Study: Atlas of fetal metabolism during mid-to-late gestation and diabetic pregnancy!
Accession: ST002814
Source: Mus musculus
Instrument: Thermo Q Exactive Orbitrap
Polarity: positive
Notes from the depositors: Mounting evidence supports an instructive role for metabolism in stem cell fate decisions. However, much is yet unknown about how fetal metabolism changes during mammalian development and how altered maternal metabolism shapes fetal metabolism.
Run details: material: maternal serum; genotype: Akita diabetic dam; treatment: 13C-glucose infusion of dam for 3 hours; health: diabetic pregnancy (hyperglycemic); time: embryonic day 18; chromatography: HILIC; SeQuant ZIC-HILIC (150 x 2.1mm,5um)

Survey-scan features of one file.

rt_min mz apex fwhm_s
3.58 395.2011 1.5e4 26
3.64 139.0420 1.0e5 35
3.64 90.0552 8.5e4 45
3.64 162.0544 8.4e4 39
3.64 293.2575 1.9e4 33
3.64 183.0411 1.9e4 32
3.64 273.1433 1.6e4 39
3.69 218.1379 2.0e5 54
3.69 171.0758 1.2e5 57
3.69 276.1947 6.3e4 136
3.69 136.0614 5.2e4 41
3.69 234.9817 3.1e4 41
3.69 182.1017 3.0e4 41
3.69 182.0476 2.9e4 41
3.69 334.1577 2.6e4 44
3.69 482.1538 1.6e4 32
3.69 106.0863 1.4e4 13
3.75 114.0525 2.6e5 13
3.75 146.0807 2.1e5 54
3.75 176.0700 1.8e5 35
3.75 176.0912 1.7e5 67
3.75 168.0319 1.6e5 38
3.75 328.1376 1.0e5 45
3.75 141.0467 8.6e4 29
3.75 186.0754 8.3e4 44
3.75 192.0859 7.2e4 44
3.75 190.0139 5.1e4 35
3.75 158.1097 4.0e4 13
3.75 126.0217 2.6e4 38
3.75 290.2678 1.6e4 16
3.80 115.0631 2.4e5 38
3.80 146.1171 1.6e5 41
3.80 115.0864 9.1e4 23
3.80 158.0957 9.0e4 48
3.80 371.1574 6.2e4 26
3.80 395.3362 4.9e4 29
3.80 229.1173 4.7e4 98
3.80 218.1015 3.6e4 64
3.80 135.0752 3.6e4 45
3.80 352.1963 3.5e4 34
3.80 600.3535 2.7e4 26
3.80 294.1103 2.1e4 22
3.85 114.0790 2.8e5 25
3.85 325.1525 2.8e5 35
3.85 192.0683 2.7e5 32
3.85 114.0333 2.5e5 26
3.85 114.0979 2.3e5 22
3.85 166.1065 2.2e5 38
3.85 114.0619 1.5e5 34
3.85 136.0477 9.7e4 38
3.85 279.1303 6.7e4 28
3.85 114.0599 5.0e4 38
3.85 185.0566 4.3e4 41
3.85 219.1736 4.3e4 266
3.85 219.1411 3.8e4 48
3.91 200.2365 1.3e5 41
3.91 149.0804 1.2e5 34
3.91 300.1193 7.8e4 57
3.91 114.0715 5.5e4 38
3.91 142.0628 5.2e4 38
3.91 339.1395 5.2e4 25
3.91 141.0608 5.1e4 19
3.91 152.0371 4.5e4 41
3.91 544.1722 3.9e4 13
3.91 113.0597 3.2e4 48
3.91 192.1046 2.5e4 26
3.91 255.1435 2.5e4 44
3.91 141.0729 2.4e4 31
3.91 211.9955 2.4e4 41
3.91 242.1569 2.4e4 61
3.91 316.1603 2.1e4 35
3.91 288.1541 1.7e4 22
3.96 181.0522 3.4e5 41
3.96 226.0813 2.6e5 41
3.96 166.1419 2.5e5 35
3.96 138.0545 2.2e5 38
3.96 166.0274 1.7e5 19
3.96 166.0799 1.5e5 28
3.96 114.0628 9.9e4 34
3.96 199.1559 9.8e4 25
3.96 346.1304 7.5e4 28
3.96 212.0837 6.9e4 132
3.96 158.1694 6.8e4 29
3.96 143.1174 5.9e4 50
3.96 237.0860 5.6e4 31
3.96 95.0606 5.4e4 47
3.96 158.1114 4.8e4 19
3.96 158.0626 4.7e4 19
3.96 126.0660 4.7e4 73
3.96 213.1337 4.3e4 41
3.96 161.1279 3.9e4 38
3.96 215.0935 3.7e4 98
3.96 170.0918 3.6e4 44
3.96 158.0927 3.4e4 32
3.96 198.0425 3.4e4 31
3.96 384.1773 3.0e4 54
3.96 350.1348 2.4e4 25
3.96 158.1258 2.1e4 25
3.96 91.0537 2.0e4 22
3.96 269.1485 1.9e4 28
3.96 207.1121 1.9e4 15
3.96 254.1223 1.8e4 19
3.96 191.0769 1.8e4 22
4.02 229.1538 4.0e5 54
4.02 377.1723 3.0e5 28
4.02 148.1327 1.8e5 25
4.02 331.1636 1.5e5 22
4.02 404.2162 1.0e5 31
4.02 167.0829 9.1e4 32
4.02 211.1274 8.7e4 38
4.02 300.1733 8.6e4 44
4.02 103.0543 8.1e4 32
4.02 149.0593 7.7e4 35
4.02 114.0493 7.0e4 19
4.02 419.2038 6.9e4 47
4.02 276.1429 6.8e4 35
4.02 141.0846 6.8e4 44
4.02 158.1400 6.0e4 50
4.02 141.0712 5.3e4 34
4.02 131.0488 4.7e4 28
4.02 652.3734 4.5e4 31
4.02 158.1226 4.3e4 38
4.02 141.0699 3.9e4 38
4.02 201.0516 3.7e4 32
4.02 336.1906 3.2e4 35
4.02 333.1101 2.8e4 19
4.02 355.0919 2.8e4 28
4.02 447.3565 2.8e4 16
4.02 324.1273 2.7e4 28
4.02 259.0525 2.6e4 60
4.02 406.1841 2.6e4 19
4.02 151.0419 2.6e4 41
4.02 147.1123 2.5e4 53
4.02 212.0732 2.5e4 35
4.02 163.0418 2.5e4 31
4.02 212.1079 2.5e4 41
4.02 411.1719 2.2e4 16
4.07 166.0293 2.3e5 15
4.07 298.1133 2.0e5 41
4.07 241.1536 1.6e5 163
4.07 166.0608 1.5e5 50
4.07 301.1379 9.2e4 38
4.07 158.0648 6.9e4 31
4.07 114.0743 6.6e4 18
4.07 141.0596 5.7e4 47
4.07 158.1238 5.2e4 31
4.07 118.0650 5.0e4 41
4.07 166.0765 4.8e4 47
4.07 156.0649 4.5e4 57
4.07 228.1221 4.1e4 200
4.07 120.0952 4.1e4 22
4.07 413.1218 3.8e4 54
4.07 472.1792 3.1e4 22
4.07 160.1210 3.1e4 31
4.07 208.0633 3.1e4 70
4.07 120.0452 3.0e4 15
4.07 136.0865 2.8e4 35
4.07 146.9798 2.8e4 110
4.07 184.1172 2.7e4 15
4.07 154.0439 2.6e4 101
4.07 171.1371 2.5e4 28
4.07 203.1383 2.4e4 22
4.07 392.1796 2.3e4 19
4.07 244.0626 2.3e4 25
4.12 114.0343 1.8e5 18
4.12 141.0831 9.9e4 28
4.12 212.1266 9.4e4 25
4.12 252.0526 9.4e4 31
4.12 158.1381 9.1e4 41
4.12 141.0205 7.8e4 28
4.12 302.1585 7.0e4 22
4.12 174.0755 6.2e4 95
4.12 376.0404 6.1e4 50
4.12 247.0914 3.7e4 25
4.12 137.0378 3.1e4 12
4.12 141.1124 3.0e4 57
4.12 327.1539 2.9e4 28
4.12 526.2158 2.3e4 22
4.12 100.1121 2.3e4 104
4.12 258.1326 2.2e4 44
4.16 119.0701 2.2e5 22
4.16 252.1238 1.6e5 22
4.16 258.0799 1.0e5 22
4.16 241.1060 9.5e4 54
4.16 298.1655 8.5e4 19
4.16 141.0480 8.1e4 35
4.16 281.1391 7.5e4 19
4.16 446.2168 6.8e4 12
4.16 159.0621 6.7e4 18
4.16 101.0598 6.5e4 22
4.16 183.0679 6.0e4 35
4.16 255.1334 5.6e4 31
4.16 253.1281 5.0e4 46
4.16 400.1753 4.5e4 12
4.16 117.1021 4.5e4 38
4.16 341.0955 4.1e4 44
4.16 251.1271 3.6e4 19
4.16 181.0852 3.1e4 48
4.16 425.2241 3.0e4 41
4.16 269.1232 2.5e4 50
4.22 338.0854 1.6e5 41
4.22 254.1393 1.2e5 19
4.22 114.0811 1.1e5 28
4.22 210.0495 5.5e4 41
4.22 344.1056 5.3e4 38
4.22 178.0855 4.9e4 40
4.22 237.1130 3.5e4 12
4.22 253.1431 2.8e4 19
4.22 137.0640 2.5e4 15
4.22 398.2197 2.2e4 12
4.22 168.0683 1.8e4 47
4.27 166.0305 1.1e5 16
4.27 148.0962 7.3e4 37
4.27 88.0854 6.0e4 19
4.27 212.1039 5.4e4 95
4.27 88.0978 5.1e4 13
4.27 208.0979 4.8e4 19
4.27 148.0599 4.5e4 28
4.27 330.0580 4.2e4 40
4.27 88.0545 4.1e4 22
4.27 141.0219 3.9e4 16
4.27 137.1230 2.9e4 15
4.27 316.1354 2.7e4 35
4.27 164.0369 2.3e4 25
4.27 303.0695 2.2e4 22
4.32 144.1206 2.5e5 34
4.32 268.1742 1.6e5 16
4.32 144.1071 1.1e5 25
4.32 212.1292 1.1e5 41
4.32 212.1046 7.2e4 50
4.32 194.0475 6.8e4 25
4.32 188.0673 5.9e4 41
4.32 137.0454 5.1e4 19
4.32 215.1018 5.1e4 98
4.32 129.1021 4.9e4 19
4.32 88.0846 4.8e4 25
4.32 368.2068 4.7e4 13
4.32 175.1072 3.9e4 73
4.32 195.0873 3.4e4 69
4.32 184.0573 2.8e4 25
4.38 312.1097 3.1e5 44
4.38 144.0954 1.7e5 16
4.38 144.0546 1.5e5 16
4.38 262.1638 1.4e5 50
4.38 132.0914 1.2e5 53
4.38 219.1693 1.1e5 13
4.38 175.0707 1.0e5 19
4.38 271.1388 1.0e5 46
4.38 137.0262 9.9e4 19
4.38 212.0579 8.1e4 19
4.38 145.0987 7.8e4 47
4.38 293.1693 7.0e4 22
4.38 144.1242 6.6e4 41
4.38 144.0937 5.3e4 22
4.38 140.0702 5.2e4 34
4.38 297.1794 5.2e4 13
4.38 412.2325 4.9e4 22
4.38 144.0904 4.7e4 25
4.38 212.1113 4.4e4 16
4.38 317.0966 4.4e4 37
4.38 366.1910 4.3e4 16
4.38 269.0731 4.3e4 40
4.38 299.1256 4.0e4 16
4.38 438.1945 4.0e4 19
4.38 294.0992 3.9e4 34
4.38 372.1997 3.9e4 22
4.38 382.1985 3.8e4 59
4.38 372.1472 3.7e4 28
4.38 227.1380 3.7e4 41
4.38 203.0808 3.6e4 16
4.38 326.1796 3.5e4 16
4.38 350.1431 3.1e4 34
4.38 236.1118 2.2e4 67
4.43 134.1056 2.8e5 16
4.43 133.0988 2.5e5 44
4.43 221.0912 2.4e5 38
4.43 132.0895 1.6e5 13
4.43 132.0937 1.6e5 34
4.43 132.1114 1.5e5 22
4.43 144.0960 1.5e5 41
4.43 192.0646 1.4e5 31
4.43 132.1140 1.3e5 25
4.43 197.1124 1.1e5 9
4.43 232.1282 8.3e4 35
4.43 204.1011 6.7e4 15
4.43 144.0880 6.5e4 22
4.43 144.1125 6.2e4 34
4.43 312.1461 6.0e4 19
4.43 144.0775 5.4e4 41
4.43 186.0867 5.1e4 44
4.43 413.3715 5.0e4 34
4.43 618.3883 4.4e4 35
4.43 136.0752 4.3e4 34
4.43 325.1416 4.2e4 25
4.43 85.0275 4.2e4 22
4.43 157.0602 4.1e4 34
4.43 176.0652 3.5e4 28
4.43 197.0527 3.5e4 44
4.43 147.0758 3.4e4 22
4.43 86.0877 2.7e4 25
4.48 341.1552 1.4e5 19
4.48 267.1328 1.3e5 41
4.48 217.0675 1.1e5 35
4.48 205.1197 1.0e5 12
4.48 121.0566 9.2e4 43
4.48 342.3099 7.5e4 37
4.48 204.1609 7.2e4 37
4.48 204.1392 7.0e4 28
4.48 200.1752 6.9e4 28
4.48 168.0762 6.4e4 35
4.48 217.0962 4.5e4 15
4.48 72.0813 4.0e4 34
4.53 144.1479 1.5e5 28
4.53 420.1781 5.5e4 31
4.53 204.1458 4.9e4 40
4.53 455.1860 4.0e4 15
4.58 122.0688 1.5e5 34
4.58 102.0663 1.4e5 40
4.58 85.0280 8.2e4 31
4.58 152.0701 7.6e4 47
4.58 439.1830 3.5e4 22
4.58 179.0631 2.4e4 12
4.63 204.1123 2.9e5 37
4.63 204.1143 2.1e5 37
4.63 132.0807 1.7e5 69
4.63 144.0564 1.6e5 41
4.63 121.0366 1.1e5 34
4.63 205.1195 8.8e4 34
4.63 514.3099 7.1e4 37
4.63 201.1954 6.8e4 31
4.63 186.1118 6.7e4 91
4.63 263.1954 6.1e4 31
4.63 161.0914 4.8e4 56
4.63 360.0672 3.8e4 50
4.63 121.0536 3.8e4 25
4.63 244.0886 3.1e4 15
4.69 204.0920 3.5e5 31
4.69 204.0460 2.7e5 37
4.69 231.0731 1.8e5 37
4.69 132.1082 1.6e5 47
4.69 144.0836 1.5e5 28
4.69 204.1967 1.5e5 22
4.69 121.0580 9.8e4 25
4.69 241.0785 9.6e4 31
4.69 350.1904 9.6e4 31
4.69 306.1645 9.5e4 38
4.69 469.1793 5.1e4 15
4.69 221.1032 4.5e4 34
4.69 351.1936 4.2e4 12
4.69 224.1846 3.4e4 12
4.69 444.2681 2.9e4 31
4.74 204.2005 3.2e5 40
4.74 370.2320 2.6e5 44
4.74 219.0966 2.2e5 37
4.74 193.0941 1.2e5 50
4.74 315.1570 1.2e5 137
4.74 121.1077 1.1e5 25
4.74 204.1096 8.1e4 44
4.74 220.1001 7.0e4 34
4.74 144.1180 6.5e4 16
4.74 231.1441 5.8e4 28
4.74 334.0915 5.2e4 25
4.74 190.0821 4.0e4 37
4.74 86.0883 3.3e4 31
4.74 257.0524 3.2e4 22
4.74 302.1198 3.1e4 28
4.74 86.1179 3.1e4 28
4.74 111.0552 3.0e4 117
4.74 355.1120 3.0e4 15
4.74 106.0862 2.9e4 25
4.74 353.2001 2.9e4 19
4.74 84.0807 2.5e4 31
4.79 280.1379 3.1e5 37
4.79 193.1540 1.7e5 22
4.79 133.1331 1.2e5 25
4.79 262.1275 7.7e4 37
4.79 132.0564 7.1e4 47
4.79 164.0912 6.9e4 53
4.79 145.0490 6.9e4 37
4.79 413.1394 6.6e4 31
4.79 222.1067 5.7e4 37
4.79 204.1066 4.5e4 19
4.79 321.2006 4.4e4 25
4.79 179.0042 4.1e4 37
4.79 293.1524 3.5e4 28
4.79 165.1130 3.0e4 126
4.84 235.1642 3.6e5 25
4.84 132.1057 2.4e5 53
4.84 130.0495 2.3e5 41
4.84 150.0373 2.1e5 13
4.84 187.1071 1.7e5 37
4.84 151.0574 1.4e5 34
4.84 132.1227 1.4e5 19
4.84 184.0632 1.1e5 44
4.84 204.1640 6.8e4 19
4.84 193.0998 6.6e4 37
4.84 172.0397 5.7e4 19
4.84 176.1388 5.5e4 31
4.84 210.0784 5.3e4 44
4.84 198.0248 5.2e4 22
